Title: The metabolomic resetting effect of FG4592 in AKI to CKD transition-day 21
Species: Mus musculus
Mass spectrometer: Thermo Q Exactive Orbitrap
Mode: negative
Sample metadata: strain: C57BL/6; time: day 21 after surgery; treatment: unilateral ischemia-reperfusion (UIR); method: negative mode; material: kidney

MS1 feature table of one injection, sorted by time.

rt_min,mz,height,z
13.80,525.115,2.4e5,-
13.80,267.233,2.2e5,-
13.80,486.148,1.5e5,-
13.80,164.009,1.3e5,-
13.80,232.924,1.2e5,-
13.80,554.383,1.1e5,-
13.80,832.604,1.0e5,-
13.80,707.388,9.5e4,-
13.80,637.525,8.4e4,-
13.80,873.606,7.7e4,-
13.80,819.559,7.6e4,-
13.80,135.049,7.3e4,-
13.80,897.607,6.6e4,-
13.80,857.521,5.1e4,-
13.83,135.893,6.7e5,-
13.83,125.927,5.4e5,-
13.83,461.099,4.5e5,1
13.83,450.263,4.2e5,-
13.83,161.009,3.4e5,-
13.83,539.076,2.2e5,1
13.83,450.135,2.0e5,-
13.83,858.680,9.4e4,-
13.83,774.544,8.3e4,-
13.83,748.522,6.9e4,-
13.83,173.081,6.7e4,-
13.83,405.268,4.9e4,-
13.86,165.934,2.9e5,-
13.86,351.255,2.2e5,-
13.86,456.253,1.5e5,-
13.86,249.150,1.4e5,-
13.86,339.233,1.3e5,-
13.86,868.574,1.2e5,-
13.86,810.567,1.1e5,-
13.86,95.024,1.1e5,-
13.86,118.014,7.1e4,-
13.86,196.984,7.0e4,-
13.86,110.034,6.5e4,-
13.86,654.164,6.5e4,-
13.86,118.964,6.2e4,-
13.88,271.228,6.6e5,1
13.88,507.316,3.3e5,-
13.88,370.161,2.8e5,-
13.88,379.270,2.7e5,1
13.88,312.255,2.1e5,-
13.88,834.527,1.5e5,1
13.88,233.154,1.5e5,-
13.88,824.546,1.5e5,1
13.88,405.305,1.2e5,-
13.88,863.603,1.0e5,-
13.88,554.348,9.2e4,-
13.88,699.498,8.4e4,-
13.88,94.979,8.0e4,-
13.88,433.263,7.5e4,-
13.88,115.058,6.9e4,-
13.88,85.173,6.6e4,-
13.88,746.509,6.5e4,-
13.88,126.928,6.0e4,-
13.88,870.625,5.7e4,-
13.88,169.014,5.6e4,-
13.88,389.237,4.9e4,-
13.91,516.319,2.8e5,-
13.91,449.313,2.5e5,1
13.91,671.468,2.5e5,-
13.91,437.268,1.2e5,-
13.91,409.246,1.1e5,-
13.91,149.987,1.0e5,-
13.91,291.197,8.6e4,-
13.91,800.546,8.5e4,-
13.91,178.086,7.3e4,-
13.91,157.900,6.8e4,-
13.91,160.060,5.9e4,-
13.91,190.014,5.5e4,-
13.91,89.175,5.2e4,-
13.93,806.500,4.3e5,-
13.93,112.050,3.3e5,-
13.93,847.592,3.0e5,1
13.93,94.003,2.7e5,-
13.93,804.571,2.3e5,-
13.93,157.918,2.2e5,-
13.93,787.534,1.9e5,-
13.93,112.022,1.3e5,-
13.93,371.156,1.2e5,-
13.93,216.853,1.2e5,-
13.93,102.055,1.0e5,-
13.93,327.233,8.3e4,-
13.93,639.201,8.2e4,-
13.93,772.524,8.2e4,-
13.93,455.354,7.2e4,-
13.93,871.591,7.2e4,-
13.93,695.466,6.2e4,-
13.93,641.378,6.0e4,-
13.93,153.054,4.9e4,-
13.96,327.112,4.6e5,-
13.96,323.223,4.4e5,-
13.96,830.593,3.9e5,-
13.96,142.923,3.9e5,-
13.96,443.248,3.5e5,1
13.96,391.253,3.4e5,-
13.96,827.566,3.3e5,-
13.96,106.003,3.0e5,-
13.96,911.558,2.1e5,-
13.96,109.998,2.0e5,-
13.96,838.590,2.0e5,1
13.96,93.008,1.9e5,-
13.96,150.990,1.8e5,-
13.96,151.014,1.8e5,-
13.96,537.348,1.5e5,1
13.96,683.425,1.4e5,-
13.96,133.998,1.4e5,-
13.96,747.568,1.4e5,-
13.96,135.019,1.3e5,-
13.96,208.097,1.3e5,-
13.96,808.507,1.2e5,-
13.96,349.242,1.1e5,-
13.96,159.029,1.1e5,-
13.96,241.083,1.1e5,-
13.96,227.128,6.7e4,-
13.96,99.007,6.6e4,-
13.96,489.253,6.2e4,-
13.96,92.956,4.3e4,-
13.98,828.578,6.0e5,-
13.98,886.554,3.3e5,-
13.98,303.233,2.1e5,-
13.98,812.543,2.0e5,-
13.98,551.309,1.4e5,-
13.98,561.224,1.4e5,1
13.98,745.504,1.4e5,-
13.98,319.228,1.3e5,-
13.98,776.547,1.3e5,-
13.98,874.561,1.2e5,-
13.98,872.603,1.2e5,-
13.98,579.332,9.5e4,-
13.98,377.248,8.6e4,-
13.98,571.336,7.8e4,-
13.98,811.570,7.4e4,-
13.98,515.218,6.7e4,-
13.98,869.576,6.2e4,-
13.98,173.117,5.7e4,-
